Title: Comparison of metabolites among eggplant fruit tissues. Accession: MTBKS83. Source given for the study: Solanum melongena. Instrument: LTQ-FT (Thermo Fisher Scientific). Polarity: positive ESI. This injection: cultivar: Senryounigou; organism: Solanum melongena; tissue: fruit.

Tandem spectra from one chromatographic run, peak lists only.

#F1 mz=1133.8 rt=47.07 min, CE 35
pic 1101.5 intensité 100,
pic 1102.5 intensité 41

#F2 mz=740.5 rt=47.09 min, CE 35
pic 597.6 intensité 4,
pic 599.5 intensité 100,
pic 600.6 intensité 33

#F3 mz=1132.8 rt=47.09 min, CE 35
pic 665.5 intensité 4,
pic 1101.5 intensité 100

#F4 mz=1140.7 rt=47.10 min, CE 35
pic 1081.6 intensité 100,
pic 1082.7 intensité 63,
pic 1083.7 intensité 24,
pic 1084.7 intensité 7,
pic 1111.7 intensité 3,
pic 1121.7 intensité 41,
pic 1122.7 intensité 28,
pic 1123.7 intensité 7

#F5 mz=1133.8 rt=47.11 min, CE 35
pic 1101.5 intensité 100,
pic 1102.5 intensité 51

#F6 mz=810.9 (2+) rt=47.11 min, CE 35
pic 679.8 intensité 40,
pic 680.5 intensité 28,
pic 723.0 intensité 10,
pic 736.6 intensité 100,
pic 737.7 intensité 25,
pic 788.2 intensité 22,
pic 793.4 intensité 10,
pic 1065.5 intensité 12,
pic 1164.6 intensité 14,
pic 1165.6 intensité 11

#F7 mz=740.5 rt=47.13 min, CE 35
pic 597.6 intensité 4,
pic 599.4 intensité 100,
pic 600.5 intensité 30

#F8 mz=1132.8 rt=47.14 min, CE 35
pic 1043.5 intensité 4,
pic 1101.5 intensité 100

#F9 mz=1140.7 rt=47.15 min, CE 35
pic 1010.5 intensité 6,
pic 1053.8 intensité 3,
pic 1081.7 intensité 100,
pic 1082.7 intensité 56,
pic 1083.7 intensité 24,
pic 1084.8 intensité 7,
pic 1121.6 intensité 44,
pic 1122.7 intensité 23,
pic 1123.8 intensité 9

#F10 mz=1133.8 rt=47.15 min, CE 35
pic 1101.5 intensité 100,
pic 1102.5 intensité 48

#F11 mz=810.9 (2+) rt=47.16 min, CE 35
pic 666.1 intensité 17,
pic 680.1 intensité 67,
pic 681.0 intensité 13,
pic 722.8 intensité 17,
pic 736.6 intensité 100,
pic 737.6 intensité 17,
pic 788.2 intensité 22,
pic 1164.6 intensité 27,
pic 1165.7 intensité 9,
pic 1221.6 intensité 11

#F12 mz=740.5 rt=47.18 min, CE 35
pic 597.5 intensité 4,
pic 599.4 intensité 100,
pic 600.5 intensité 35

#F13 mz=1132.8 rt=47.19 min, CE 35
pic 665.3 intensité 3,
pic 1100.9 intensité 6,
pic 1101.5 intensité 100,
pic 1102.5 intensité 5

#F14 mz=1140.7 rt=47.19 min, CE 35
pic 1010.6 intensité 5,
pic 1081.7 intensité 100,
pic 1082.7 intensité 57,
pic 1083.7 intensité 22,
pic 1084.7 intensité 7,
pic 1111.8 intensité 4,
pic 1121.7 intensité 43,
pic 1122.7 intensité 22,
pic 1123.7 intensité 10

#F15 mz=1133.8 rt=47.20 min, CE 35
pic 1043.5 intensité 5,
pic 1101.5 intensité 100,
pic 1102.6 intensité 48

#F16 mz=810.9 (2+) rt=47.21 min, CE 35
pic 666.1 intensité 13,
pic 680.1 intensité 69,
pic 681.1 intensité 10,
pic 722.7 intensité 16,
pic 736.6 intensité 100,
pic 737.6 intensité 13,
pic 788.2 intensité 16,
pic 1164.6 intensité 18,
pic 1165.7 intensité 13,
pic 1221.6 intensité 8

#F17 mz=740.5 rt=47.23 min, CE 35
pic 599.5 intensité 100,
pic 600.6 intensité 32

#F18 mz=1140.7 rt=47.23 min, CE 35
pic 1010.6 intensité 5,
pic 1054.5 intensité 3,
pic 1081.6 intensité 100,
pic 1082.7 intensité 58,
pic 1083.6 intensité 20,
pic 1084.7 intensité 7,
pic 1121.6 intensité 33,
pic 1122.7 intensité 25,
pic 1123.7 intensité 5

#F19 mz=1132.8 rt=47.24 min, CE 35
pic 1043.6 intensité 3,
pic 1101.5 intensité 100

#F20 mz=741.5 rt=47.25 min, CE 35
pic 599.5 intensité 100,
pic 600.6 intensité 39,
pic 601.6 intensité 5

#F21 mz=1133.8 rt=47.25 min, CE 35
pic 1043.3 intensité 4,
pic 1100.9 intensité 5,
pic 1101.5 intensité 100,
pic 1102.6 intensité 43

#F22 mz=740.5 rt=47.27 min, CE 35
pic 599.5 intensité 100,
pic 600.5 intensité 34

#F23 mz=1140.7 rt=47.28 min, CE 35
pic 1010.6 intensité 7,
pic 1053.6 intensité 3,
pic 1081.6 intensité 100,
pic 1082.7 intensité 50,
pic 1083.7 intensité 22,
pic 1084.7 intensité 6,
pic 1121.7 intensité 36,
pic 1122.7 intensité 23,
pic 1123.7 intensité 8

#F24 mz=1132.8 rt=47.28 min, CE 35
pic 1043.5 intensité 4,
pic 1101.5 intensité 100

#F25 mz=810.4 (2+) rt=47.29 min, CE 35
pic 666.2 intensité 23,
pic 680.1 intensité 77,
pic 681.0 intensité 19,
pic 722.4 intensité 17,
pic 736.4 intensité 74,
pic 737.1 intensité 100,
pic 788.2 intensité 30,
pic 793.3 intensité 16,
pic 1164.7 intensité 24,
pic 1165.7 intensité 20

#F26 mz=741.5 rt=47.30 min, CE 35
pic 599.5 intensité 100,
pic 600.5 intensité 35,
pic 601.6 intensité 5

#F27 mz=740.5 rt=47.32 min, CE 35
pic 599.5 intensité 100,
pic 600.5 intensité 29

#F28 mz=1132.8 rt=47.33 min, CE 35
pic 1043.4 intensité 4,
pic 1101.5 intensité 100

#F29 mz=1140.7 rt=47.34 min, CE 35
pic 1010.6 intensité 4,
pic 1053.7 intensité 4,
pic 1081.6 intensité 100,
pic 1082.7 intensité 63,
pic 1083.7 intensité 24,
pic 1084.7 intensité 6,
pic 1111.7 intensité 4,
pic 1121.6 intensité 39,
pic 1122.7 intensité 21,
pic 1123.7 intensité 9

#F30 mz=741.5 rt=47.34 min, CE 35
pic 599.5 intensité 100,
pic 600.5 intensité 39,
pic 601.5 intensité 10

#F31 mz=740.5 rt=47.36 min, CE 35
pic 599.5 intensité 100,
pic 600.6 intensité 35

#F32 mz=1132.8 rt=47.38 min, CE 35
pic 665.6 intensité 3,
pic 1043.6 intensité 6,
pic 1101.5 intensité 100

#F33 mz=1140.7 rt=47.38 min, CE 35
pic 1010.6 intensité 4,
pic 1053.7 intensité 5,
pic 1081.6 intensité 100,
pic 1082.7 intensité 57,
pic 1083.7 intensité 20,
pic 1084.7 intensité 4,
pic 1121.6 intensité 37,
pic 1122.7 intensité 22,
pic 1123.7 intensité 9

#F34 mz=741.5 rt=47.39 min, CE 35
pic 599.6 intensité 100,
pic 600.5 intensité 43,
pic 601.6 intensité 7

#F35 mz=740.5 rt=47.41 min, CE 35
pic 599.5 intensité 100,
pic 600.6 intensité 33

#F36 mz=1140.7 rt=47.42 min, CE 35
pic 1010.5 intensité 5,
pic 1081.7 intensité 100,
pic 1082.7 intensité 63,
pic 1083.7 intensité 24,
pic 1084.7 intensité 7,
pic 1111.7 intensité 4,
pic 1121.6 intensité 48,
pic 1122.6 intensité 27,
pic 1123.7 intensité 10,
pic 1124.8 intensité 4

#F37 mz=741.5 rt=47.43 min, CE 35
pic 599.5 intensité 100,
pic 600.5 intensité 43,
pic 601.6 intensité 6

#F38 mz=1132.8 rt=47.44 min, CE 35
pic 1043.5 intensité 3,
pic 1101.5 intensité 100

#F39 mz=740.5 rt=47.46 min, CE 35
pic 599.5 intensité 100,
pic 600.5 intensité 34

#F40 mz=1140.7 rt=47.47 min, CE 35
pic 1010.6 intensité 6,
pic 1011.7 intensité 5,
pic 1081.7 intensité 100,
pic 1082.7 intensité 65,
pic 1083.7 intensité 21,
pic 1084.8 intensité 5,
pic 1111.8 intensité 5,
pic 1121.6 intensité 36,
pic 1122.6 intensité 28,
pic 1123.7 intensité 9

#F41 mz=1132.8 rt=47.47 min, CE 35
pic 1043.4 intensité 5,
pic 1101.4 intensité 100,
pic 1102.4 intensité 4

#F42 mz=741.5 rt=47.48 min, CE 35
pic 599.5 intensité 100,
pic 600.5 intensité 47,
pic 601.5 intensité 7

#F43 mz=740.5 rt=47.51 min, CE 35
pic 599.5 intensité 100,
pic 600.6 intensité 33

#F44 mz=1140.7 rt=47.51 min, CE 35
pic 1010.6 intensité 4,
pic 1081.7 intensité 100,
pic 1082.7 intensité 49,
pic 1083.6 intensité 22,
pic 1084.6 intensité 6,
pic 1121.7 intensité 37,
pic 1122.7 intensité 20,
pic 1123.7 intensité 9

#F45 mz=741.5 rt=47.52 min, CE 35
pic 599.5 intensité 100,
pic 600.5 intensité 37,
pic 601.6 intensité 6

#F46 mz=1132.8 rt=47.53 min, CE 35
pic 665.4 intensité 3,
pic 1043.7 intensité 3,
pic 1101.5 intensité 100,
pic 1102.6 intensité 4

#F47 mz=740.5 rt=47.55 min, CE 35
pic 599.5 intensité 100,
pic 600.5 intensité 32

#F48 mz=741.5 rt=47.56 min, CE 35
pic 599.5 intensité 100,
pic 600.5 intensité 42,
pic 601.6 intensité 7

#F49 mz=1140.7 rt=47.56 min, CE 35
pic 1010.6 intensité 4,
pic 1053.6 intensité 4,
pic 1081.7 intensité 100,
pic 1082.7 intensité 53,
pic 1083.8 intensité 21,
pic 1084.8 intensité 5,
pic 1111.6 intensité 4,
pic 1121.7 intensité 34,
pic 1122.7 intensité 26,
pic 1123.7 intensité 11

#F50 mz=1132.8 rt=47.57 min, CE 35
pic 665.5 intensité 4,
pic 1043.4 intensité 5,
pic 1101.5 intensité 100

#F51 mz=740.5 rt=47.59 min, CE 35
pic 599.5 intensité 100,
pic 600.6 intensité 30

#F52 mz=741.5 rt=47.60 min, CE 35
pic 599.5 intensité 100,
pic 600.5 intensité 39,
pic 601.6 intensité 6

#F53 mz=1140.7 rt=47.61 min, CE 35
pic 1010.6 intensité 3,
pic 1053.5 intensité 4,
pic 1054.6 intensité 3,
pic 1081.6 intensité 100,
pic 1082.7 intensité 53,
pic 1083.7 intensité 20,
pic 1084.7 intensité 5,
pic 1121.7 intensité 36,
pic 1122.7 intensité 19,
pic 1123.7 intensité 9

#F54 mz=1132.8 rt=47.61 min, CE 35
pic 1043.5 intensité 3,
pic 1101.5 intensité 100,
pic 1102.5 intensité 4

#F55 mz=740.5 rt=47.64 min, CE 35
pic 599.5 intensité 100,
pic 600.6 intensité 31

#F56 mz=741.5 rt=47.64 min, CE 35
pic 599.5 intensité 100,
pic 600.5 intensité 42,
pic 601.6 intensité 7

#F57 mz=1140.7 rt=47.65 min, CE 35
pic 1010.6 intensité 4,
pic 1053.7 intensité 4,
pic 1081.7 intensité 100,
pic 1082.7 intensité 58,
pic 1083.7 intensité 19,
pic 1084.8 intensité 6,
pic 1121.7 intensité 43,
pic 1122.7 intensité 19,
pic 1123.7 intensité 8

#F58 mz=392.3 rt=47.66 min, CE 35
pic 149.1 intensité 100,
pic 150.1 intensité 8,
pic 167.0 intensité 24,
pic 260.7 intensité 12,
pic 279.0 intensité 30,
pic 280.1 intensité 4

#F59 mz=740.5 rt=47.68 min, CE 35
pic 599.5 intensité 100,
pic 600.5 intensité 35

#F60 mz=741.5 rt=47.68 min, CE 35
pic 599.5 intensité 100,
pic 600.5 intensité 41,
pic 601.5 intensité 5
